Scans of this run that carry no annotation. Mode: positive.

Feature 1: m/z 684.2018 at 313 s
{"data": {"220.983": 54,"267.083": 42,"281.162": 14,"341.058": 297,"355.033": 168,"358.737": 32,"428.941": 999,"444.806": 17,"616.021": 38,"637.857": 18}}

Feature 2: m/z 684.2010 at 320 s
{"data": {"207.180": 39,"221.069": 45,"264.898": 12,"266.972": 25,"281.120": 39,"312.176": 15,"340.946": 342,"354.944": 272,"371.006": 10,"428.327": 27,"428.950": 999,"444.981": 27,"615.941": 21,"638.317": 15,"639.198": 45,"640.175": 11,"666.942": 14}}

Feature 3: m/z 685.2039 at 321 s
{"data": {"223.041": 14,"250.820": 29,"267.198": 33,"268.091": 16,"282.031": 44,"312.042": 17,"325.948": 15,"340.976": 238,"342.045": 165,"355.057": 104,"356.041": 170,"358.722": 40,"371.767": 23,"428.946": 454,"429.945": 999,"466.504": 14,"489.687": 14,"547.313": 17,"548.457": 36,"616.841": 61,"625.021": 30,"667.427": 18}}

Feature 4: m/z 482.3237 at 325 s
{"data": {"341.238": 656,"421.115": 26,"423.883": 34,"464.091": 999,"465.130": 102}}

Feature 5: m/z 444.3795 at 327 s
{"data": {"172.866": 80,"185.042": 73,"188.050": 159,"225.134": 71,"226.939": 165,"263.182": 53,"273.180": 147,"296.324": 90,"306.818": 49,"311.284": 543,"337.002": 190,"346.321": 78,"352.727": 52,"357.360": 144,"359.317": 70,"384.127": 162,"385.394": 329,"386.072": 612,"398.994": 92,"400.051": 189,"426.285": 271,"427.061": 999}}

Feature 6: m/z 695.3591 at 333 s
{"data": {"385.047": 69,"481.579": 89,"501.273": 50,"535.127": 89,"545.172": 175,"568.948": 110,"575.182": 34,"609.997": 139,"626.921": 999,"627.545": 41,"655.045": 76,"658.671": 107,"674.455": 35,"677.683": 74,"678.409": 64}}

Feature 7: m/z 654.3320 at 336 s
{"data": {"184.091": 19,"249.091": 18,"263.227": 28,"341.326": 53,"440.133": 53,"517.986": 142,"525.364": 17,"547.225": 40,"569.134": 37,"586.095": 210,"595.364": 17,"617.776": 36,"634.631": 58,"637.203": 999}}

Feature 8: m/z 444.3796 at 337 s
{"data": {"173.141": 68,"183.000": 29,"185.000": 35,"188.185": 232,"221.233": 91,"227.000": 34,"315.273": 38,"317.963": 71,"358.690": 69,"375.689": 71,"376.333": 395,"377.017": 149,"386.290": 159,"399.056": 323,"409.182": 32,"426.211": 495,"427.297": 999,"434.727": 36}}

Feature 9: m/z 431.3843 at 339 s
{"data": {"117.130": 59,"131.165": 68,"173.121": 288,"175.037": 392,"181.168": 36,"191.221": 57,"193.154": 75,"198.214": 52,"208.117": 37,"209.216": 133,"226.259": 125,"226.983": 83,"228.142": 325,"243.842": 999,"272.106": 49,"294.886": 35,"312.297": 53,"341.098": 48,"343.049": 213,"362.728": 256,"373.124": 123,"385.654": 41}}

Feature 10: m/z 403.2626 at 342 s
{"data": {"175.091": 43,"189.051": 94,"190.016": 173,"254.957": 56,"266.097": 105,"267.133": 80,"276.973": 429,"284.192": 112,"298.006": 125,"311.367": 341,"314.319": 96,"315.952": 79,"317.045": 59,"328.865": 64,"334.822": 999,"342.909": 140,"345.099": 666,"350.233": 66,"357.093": 102,"359.721": 148,"367.237": 87,"385.352": 254}}

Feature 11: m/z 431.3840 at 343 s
{"data": {"117.133": 68,"131.162": 73,"149.192": 46,"163.121": 129,"173.128": 275,"175.043": 330,"181.157": 61,"191.145": 54,"193.142": 68,"198.251": 100,"208.187": 38,"209.071": 127,"211.186": 45,"226.139": 126,"227.043": 110,"228.106": 284,"243.798": 999,"294.855": 64,"312.352": 50,"343.039": 138,"362.709": 283,"373.196": 112}}

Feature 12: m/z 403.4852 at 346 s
{"data": {"187.895": 124,"190.022": 256,"211.038": 68,"250.858": 72,"267.007": 254,"276.043": 49,"276.949": 52,"284.769": 48,"287.135": 102,"312.383": 253,"314.273": 26,"317.860": 205,"328.945": 135,"334.188": 127,"334.995": 999,"335.811": 162,"345.203": 551,"357.188": 142,"367.401": 67,"375.314": 94,"385.247": 476,"385.798": 144}}

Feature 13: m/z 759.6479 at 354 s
{"data": {"221.163": 142,"234.902": 121,"265.000": 35,"267.091": 26,"281.135": 999,"282.120": 842,"295.727": 27,"326.000": 29,"341.091": 26,"414.957": 63,"416.002": 260,"428.962": 97,"429.930": 285,"503.942": 932,"557.097": 191,"577.413": 84,"622.769": 239,"623.636": 28,"690.874": 643,"701.455": 26,"740.953": 54,"742.182": 29}}

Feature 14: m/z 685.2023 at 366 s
{"data": {"221.047": 13,"281.044": 17,"282.134": 17,"340.946": 311,"342.064": 258,"355.173": 97,"356.101": 240,"372.222": 24,"428.895": 545,"429.922": 999,"504.138": 11,"548.585": 16,"576.944": 15,"594.968": 15,"596.502": 15,"616.768": 67,"625.317": 11,"638.765": 13,"667.778": 46}}

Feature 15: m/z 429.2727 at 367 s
{"data": {"115.033": 128,"132.043": 106,"156.088": 92,"173.009": 999,"292.920": 15,"302.980": 35,"339.352": 20,"340.976": 594,"357.876": 13,"358.660": 79,"360.978": 34,"371.120": 222,"411.139": 19}}

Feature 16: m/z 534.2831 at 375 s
{"data": {"280.091": 15,"320.961": 37,"400.316": 43,"415.909": 16,"420.273": 21,"421.091": 16,"466.176": 85,"466.876": 159,"487.766": 339,"489.960": 36,"515.497": 49,"517.184": 109,"534.286": 999}}

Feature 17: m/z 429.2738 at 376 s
{"data": {"115.092": 124,"132.112": 114,"156.086": 125,"173.002": 999,"292.813": 21,"302.935": 17,"340.963": 441,"360.900": 25,"371.157": 244,"411.325": 22}}

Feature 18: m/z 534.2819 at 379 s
{"data": {"221.182": 63,"303.364": 62,"321.182": 63,"384.736": 338,"407.953": 335,"413.455": 73,"434.127": 384,"447.410": 300,"448.955": 180,"466.021": 999,"467.045": 147,"474.865": 228,"475.962": 186,"487.727": 72,"490.041": 167,"502.406": 134,"515.364": 62,"516.273": 68,"517.052": 454}}

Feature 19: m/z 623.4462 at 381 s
{"data": {"184.088": 999,"185.137": 225,"295.138": 11,"424.229": 11,"486.835": 88,"542.415": 19,"554.911": 149,"555.455": 12,"555.955": 12,"560.315": 12,"577.781": 12,"581.223": 18,"604.776": 11,"606.188": 21}}

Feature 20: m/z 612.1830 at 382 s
{"data": {"222.141": 11,"223.032": 51,"267.236": 10,"268.325": 14,"268.999": 44,"281.125": 61,"282.040": 12,"283.056": 56,"314.922": 19,"354.970": 458,"356.031": 313,"356.972": 999,"371.035": 38,"372.081": 19,"372.994": 45,"400.318": 13,"543.855": 68,"550.870": 12,"565.725": 20,"578.824": 20,"579.324": 17,"594.821": 29}}

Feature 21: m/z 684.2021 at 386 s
{"data": {"207.131": 22,"221.160": 41,"267.028": 29,"280.922": 80,"295.102": 14,"298.676": 11,"324.954": 34,"340.954": 365,"355.067": 230,"358.712": 48,"429.056": 999,"444.879": 29,"502.579": 10,"531.279": 12,"615.929": 39,"666.834": 18}}

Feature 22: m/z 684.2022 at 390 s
{"data": {"207.146": 39,"221.186": 17,"267.034": 22,"281.080": 41,"325.114": 28,"341.071": 348,"355.110": 211,"370.835": 14,"428.915": 999,"445.135": 21,"471.283": 17,"624.140": 26}}

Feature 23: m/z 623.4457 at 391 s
{"data": {"184.038": 999,"185.144": 190,"463.406": 10,"473.318": 15,"486.768": 91,"554.971": 144,"576.827": 24}}

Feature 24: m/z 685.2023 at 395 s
{"data": {"221.280": 22,"267.231": 25,"281.094": 20,"281.980": 45,"341.080": 106,"342.044": 278,"355.059": 97,"356.035": 168,"358.421": 22,"369.221": 13,"429.006": 468,"429.943": 999,"446.221": 15,"455.315": 13,"480.508": 20,"524.959": 13,"526.231": 21,"548.365": 23,"549.007": 37,"556.142": 11,"570.319": 25,"616.988": 21}}

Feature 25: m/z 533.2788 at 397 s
{"data": {"195.091": 31,"246.866": 58,"265.273": 41,"270.909": 26,"338.273": 22,"373.046": 60,"396.903": 336,"404.678": 52,"406.863": 123,"413.183": 89,"464.859": 999,"473.230": 72,"477.221": 63,"486.840": 279,"488.364": 22,"489.054": 61,"515.818": 24}}

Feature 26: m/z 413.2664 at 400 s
{"data": {"171.162": 30,"188.997": 83,"235.231": 11,"255.180": 23,"269.102": 23,"276.906": 123,"287.010": 42,"301.081": 999,"311.314": 15,"330.406": 13,"331.124": 13,"344.858": 283,"367.016": 25,"394.668": 34,"395.422": 26,"396.429": 21}}

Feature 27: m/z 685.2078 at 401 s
{"data": {"221.265": 24,"222.110": 51,"267.049": 25,"268.115": 36,"281.006": 24,"282.233": 15,"341.093": 380,"342.117": 280,"355.142": 63,"356.141": 188,"411.058": 15,"415.267": 39,"428.948": 489,"430.036": 999,"439.141": 21,"445.873": 43,"504.143": 18,"548.596": 175,"616.816": 53,"626.652": 34,"638.930": 41,"667.585": 29}}

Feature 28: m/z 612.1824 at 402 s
{"data": {"221.264": 90,"223.099": 20,"267.133": 50,"268.222": 37,"269.047": 25,"281.211": 28,"283.114": 47,"333.327": 14,"341.044": 29,"354.983": 611,"355.998": 354,"356.978": 999,"371.205": 66,"372.988": 63,"475.814": 15,"526.638": 20,"553.308": 11,"578.815": 31,"579.407": 19,"594.176": 21,"594.947": 11,"595.587": 21}}

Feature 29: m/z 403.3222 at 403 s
{"data": {"187.957": 50,"189.980": 269,"232.914": 86,"243.042": 78,"264.781": 59,"267.018": 204,"277.075": 186,"293.223": 55,"312.230": 62,"314.182": 24,"321.048": 74,"329.063": 334,"330.305": 63,"334.936": 999,"335.909": 27,"353.045": 54,"357.044": 147,"358.230": 75,"358.909": 26,"360.909": 25,"367.406": 80,"384.871": 90}}

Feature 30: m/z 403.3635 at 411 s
{"data": {"190.039": 100,"209.226": 40,"216.954": 51,"226.987": 45,"267.009": 232,"275.192": 78,"276.853": 92,"284.007": 73,"286.048": 31,"311.962": 31,"317.773": 37,"321.041": 39,"328.950": 82,"334.849": 999,"335.953": 37,"343.282": 59,"344.863": 81,"356.911": 58,"371.236": 33,"375.446": 100,"385.452": 84,"386.083": 71}}

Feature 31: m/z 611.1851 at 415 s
{"data": {"208.230": 10,"221.117": 55,"222.091": 24,"267.087": 80,"268.118": 42,"281.019": 91,"282.051": 41,"311.257": 14,"354.984": 701,"356.072": 999,"370.881": 30,"371.970": 22,"414.836": 16,"474.763": 19,"542.921": 121,"564.279": 12,"564.871": 10,"578.079": 31,"593.471": 27}}

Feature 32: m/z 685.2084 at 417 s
{"data": {"221.044": 39,"222.252": 54,"252.035": 19,"267.086": 124,"325.089": 30,"326.091": 26,"340.933": 397,"341.894": 333,"355.189": 146,"356.102": 207,"419.146": 18,"428.976": 553,"429.921": 999,"481.091": 28,"492.776": 19,"548.737": 54,"558.960": 25,"598.314": 19,"616.662": 156,"620.101": 49,"667.217": 50,"667.806": 39}}

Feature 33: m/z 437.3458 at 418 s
{"data": {"149.103": 14,"226.774": 12,"260.185": 10,"300.930": 54,"310.933": 32,"368.858": 234,"369.934": 15,"376.913": 19,"378.803": 22,"381.322": 38,"390.799": 166,"391.923": 999,"392.847": 28,"419.184": 10}}

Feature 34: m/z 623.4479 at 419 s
{"data": {"184.045": 999,"185.172": 251,"424.278": 17,"486.873": 39,"496.500": 15,"539.205": 13,"554.742": 156}}

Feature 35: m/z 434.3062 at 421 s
{"data": {"160.180": 15,"171.099": 10,"188.181": 96,"201.161": 20,"216.117": 999,"217.278": 17,"220.921": 46,"365.909": 19,"378.243": 367,"387.949": 126,"419.322": 56}}

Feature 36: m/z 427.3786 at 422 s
{"data": {"129.131": 434,"141.065": 41,"147.098": 23,"184.948": 22,"226.957": 15,"251.206": 50,"267.771": 11,"268.881": 999,"286.981": 427,"290.837": 27,"300.895": 49,"315.054": 28,"358.902": 144,"381.063": 53,"409.334": 84,"410.403": 13}}

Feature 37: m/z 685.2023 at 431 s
{"data": {"281.217": 27,"282.273": 25,"325.041": 15,"326.071": 30,"341.071": 294,"342.078": 210,"354.976": 197,"356.016": 205,"358.679": 19,"359.770": 17,"428.993": 647,"429.939": 999,"444.767": 52,"467.321": 17,"480.949": 19,"548.723": 93,"551.495": 14,"577.051": 19,"616.701": 66,"641.812": 30,"667.409": 60}}

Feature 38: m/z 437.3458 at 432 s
{"data": {"127.137": 16,"149.143": 53,"201.002": 31,"217.956": 11,"219.044": 14,"222.914": 21,"226.772": 11,"261.232": 11,"265.946": 14,"294.867": 11,"300.933": 83,"310.904": 16,"368.843": 450,"369.768": 28,"375.219": 14,"377.141": 11,"379.764": 13,"380.460": 20,"381.270": 118,"392.226": 999,"418.864": 10,"419.370": 36}}

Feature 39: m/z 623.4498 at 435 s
{"data": {"184.067": 999,"185.093": 240,"486.949": 88,"554.838": 115,"576.997": 21,"606.356": 14}}

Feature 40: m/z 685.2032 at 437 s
{"data": {"221.235": 16,"268.133": 19,"282.135": 18,"295.171": 27,"300.960": 15,"340.992": 299,"342.010": 290,"355.065": 111,"356.054": 169,"411.232": 13,"428.973": 719,"429.970": 999,"446.133": 13,"534.727": 24,"543.490": 18,"547.308": 14,"548.680": 19,"600.084": 21,"616.811": 125,"638.855": 52,"644.048": 14,"656.043": 15}}

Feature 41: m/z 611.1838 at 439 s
{"data": {"221.192": 96,"222.137": 29,"265.279": 12,"267.101": 58,"268.033": 51,"281.156": 79,"282.109": 43,"283.354": 123,"284.352": 13,"311.385": 21,"354.992": 596,"355.998": 999,"370.946": 25,"371.955": 62,"415.963": 13,"474.764": 60,"542.777": 69,"577.586": 26,"578.176": 32,"593.463": 51,"594.096": 11}}

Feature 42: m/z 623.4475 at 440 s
{"data": {"184.057": 999,"185.016": 202,"473.000": 11,"486.776": 65,"488.072": 22,"554.805": 139,"564.968": 14,"577.864": 11}}

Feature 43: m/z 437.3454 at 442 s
{"data": {"233.038": 11,"300.895": 29,"311.072": 12,"368.405": 32,"368.916": 142,"379.035": 10,"381.369": 59,"391.166": 268,"391.967": 999,"419.048": 15}}

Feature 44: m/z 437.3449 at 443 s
{"data": {"217.197": 15,"300.869": 35,"310.915": 17,"351.971": 12,"368.664": 122,"369.925": 11,"380.203": 16,"381.394": 54,"391.020": 133,"391.933": 999,"420.234": 13}}

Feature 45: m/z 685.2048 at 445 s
{"data": {"221.043": 20,"267.103": 42,"340.970": 366,"342.052": 216,"355.120": 108,"356.000": 116,"428.929": 490,"430.054": 999,"445.188": 12,"484.407": 23,"503.144": 13,"548.783": 125,"602.499": 17,"616.746": 74,"624.408": 14,"649.772": 10,"666.856": 16,"667.412": 15,"668.107": 27}}

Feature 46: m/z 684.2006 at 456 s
{"data": {"207.176": 24,"221.101": 31,"267.140": 28,"281.102": 21,"295.224": 24,"341.064": 307,"355.098": 207,"428.958": 999,"444.795": 28,"481.767": 11,"489.129": 24,"576.552": 16,"615.897": 30,"666.407": 24}}

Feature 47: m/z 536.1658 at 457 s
{"data": {"221.095": 37,"281.013": 657,"296.953": 19,"298.145": 15,"298.831": 28,"415.134": 11,"467.833": 59,"489.761": 10,"502.303": 43,"502.866": 408,"517.735": 12,"518.726": 999,"519.252": 184}}

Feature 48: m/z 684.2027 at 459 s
{"data": {"207.003": 23,"221.130": 34,"267.048": 39,"281.097": 30,"340.954": 311,"354.981": 230,"428.957": 999,"444.795": 23,"489.013": 12,"615.935": 21,"666.571": 16}}

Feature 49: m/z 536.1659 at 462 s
{"data": {"221.193": 21,"281.124": 480,"298.003": 16,"298.870": 31,"322.924": 11,"414.965": 12,"467.742": 18,"490.188": 19,"502.888": 376,"518.731": 999}}

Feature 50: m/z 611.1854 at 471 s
{"data": {"221.152": 84,"222.135": 25,"267.057": 82,"268.027": 72,"281.149": 71,"282.110": 50,"284.291": 26,"311.292": 46,"354.974": 734,"355.978": 999,"370.932": 27,"372.019": 36,"438.778": 10,"474.670": 22,"475.230": 12,"490.106": 14,"542.758": 53,"578.059": 38,"593.491": 54,"594.034": 18}}

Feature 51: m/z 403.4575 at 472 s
{"data": {"189.090": 94,"190.011": 71,"230.909": 17,"236.273": 14,"258.052": 39,"266.037": 43,"267.001": 268,"277.186": 98,"287.271": 77,"291.127": 37,"318.049": 44,"328.942": 181,"334.858": 999,"344.955": 42,"345.921": 66,"357.007": 208,"359.901": 74,"368.278": 83,"374.864": 32,"385.338": 427,"386.087": 56}}

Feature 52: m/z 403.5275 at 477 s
{"data": {"106.138": 28,"151.043": 31,"164.048": 46,"175.182": 15,"190.000": 60,"217.220": 35,"266.089": 54,"266.813": 190,"274.818": 17,"277.155": 61,"284.322": 102,"286.909": 14,"305.366": 65,"313.320": 34,"321.026": 49,"328.938": 155,"334.936": 999,"335.931": 92,"357.074": 145,"358.000": 18,"385.235": 135,"386.170": 159}}

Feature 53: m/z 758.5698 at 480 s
{"data": {"184.066": 999,"248.783": 18,"280.951": 355,"298.837": 42,"325.126": 14,"341.064": 37,"355.134": 60,"358.807": 29,"428.988": 130,"478.312": 15,"494.421": 14,"496.322": 36,"502.879": 198,"519.052": 14,"552.093": 21,"617.857": 12,"621.932": 46,"689.920": 54,"691.036": 13,"739.865": 15}}

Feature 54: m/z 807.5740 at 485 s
{"data": {"184.178": 999,"184.942": 80,"500.498": 32,"545.589": 51,"550.182": 15,"634.636": 19,"662.636": 18,"670.492": 97,"671.629": 101,"721.273": 22,"738.456": 180,"739.091": 18,"746.404": 41,"760.949": 42,"765.508": 36}}

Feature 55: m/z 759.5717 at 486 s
{"data": {"184.123": 999,"185.016": 293,"192.132": 27,"264.955": 114,"266.000": 16,"280.996": 515,"282.078": 188,"298.854": 154,"355.193": 44,"356.046": 38,"357.411": 34,"358.909": 12,"430.042": 177,"497.493": 33,"502.909": 13,"503.812": 56,"622.474": 72,"623.036": 76,"661.767": 51,"690.615": 197,"691.454": 36,"741.951": 32}}

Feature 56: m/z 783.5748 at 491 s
{"data": {"184.143": 999,"185.120": 112,"428.507": 26,"496.273": 12,"604.273": 13,"632.857": 46,"635.769": 33,"646.909": 13,"714.699": 94,"715.675": 141}}

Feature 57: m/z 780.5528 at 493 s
{"data": {"184.049": 999,"483.489": 42,"518.227": 70,"583.727": 22,"587.000": 14,"597.545": 14,"629.909": 22,"630.771": 55,"643.715": 85,"668.091": 15,"711.417": 38,"712.545": 16,"721.419": 914,"745.693": 37,"762.551": 134}}

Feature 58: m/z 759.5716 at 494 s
{"data": {"184.165": 999,"185.163": 137,"265.237": 29,"280.991": 145,"281.990": 99,"300.129": 18,"341.079": 21,"342.037": 11,"429.020": 60,"430.001": 73,"502.953": 73,"503.947": 114,"575.378": 32,"607.038": 19,"622.316": 12,"622.862": 61,"674.895": 26,"688.876": 12,"691.045": 69,"742.142": 18}}

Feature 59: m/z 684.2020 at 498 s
{"data": {"221.168": 39,"267.182": 23,"281.120": 46,"340.996": 446,"342.081": 315,"355.056": 198,"356.008": 145,"428.961": 644,"429.977": 999,"512.681": 19,"527.400": 17,"544.584": 16,"548.696": 55,"558.628": 34,"577.100": 62,"587.325": 24,"600.536": 29,"615.599": 17,"616.859": 189,"665.869": 21,"666.858": 17,"667.718": 29}}

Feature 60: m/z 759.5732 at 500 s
{"data": {"184.035": 999,"185.189": 140,"222.960": 15,"281.133": 174,"282.097": 119,"299.086": 26,"341.026": 56,"342.051": 41,"355.233": 15,"429.002": 23,"430.109": 46,"480.857": 17,"497.365": 44,"503.414": 102,"504.092": 35,"622.543": 45,"623.730": 27,"632.863": 31,"676.581": 14,"690.289": 44,"690.794": 108,"725.128": 14}}

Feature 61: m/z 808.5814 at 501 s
{"data": {"184.200": 999,"186.182": 23,"487.075": 96,"488.545": 24,"527.818": 24,"552.316": 547,"623.507": 699,"647.545": 23,"671.909": 135,"739.690": 78,"749.408": 47,"762.040": 65,"765.649": 112,"774.044": 49,"790.740": 146}}

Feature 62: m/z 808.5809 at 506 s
{"data": {"184.172": 999,"185.170": 170,"304.047": 73,"313.273": 40,"373.437": 214,"436.418": 77,"480.321": 289,"487.317": 105,"552.360": 682,"623.545": 911,"671.689": 461,"745.236": 81,"765.427": 231,"784.780": 106,"789.091": 31}}

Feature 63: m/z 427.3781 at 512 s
{"data": {"101.106": 26,"129.033": 559,"147.187": 21,"159.018": 26,"177.230": 16,"185.105": 59,"251.283": 23,"261.235": 15,"268.860": 999,"276.866": 34,"283.871": 17,"287.042": 460,"290.933": 120,"300.776": 12,"313.232": 12,"315.180": 15,"358.817": 136,"368.991": 20,"381.112": 80,"384.277": 34,"409.349": 89,"418.232": 14}}

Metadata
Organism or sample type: Mus musculus
Mass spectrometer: LTQ-FT Thermo Scientific
Treatment: fasted, normal chow diet
Material: hepatocyte lipid droplets
Genotype: wild type
Method: TG positive mode LC-MS, LTQ ion trap
Dataset: MetaboLights MTBLS26 - GNPS Lipidomic analysis of lipid droplets from murine hepatocytes reveals distinct signatures for nutritional stress.
Tags: murine
Repository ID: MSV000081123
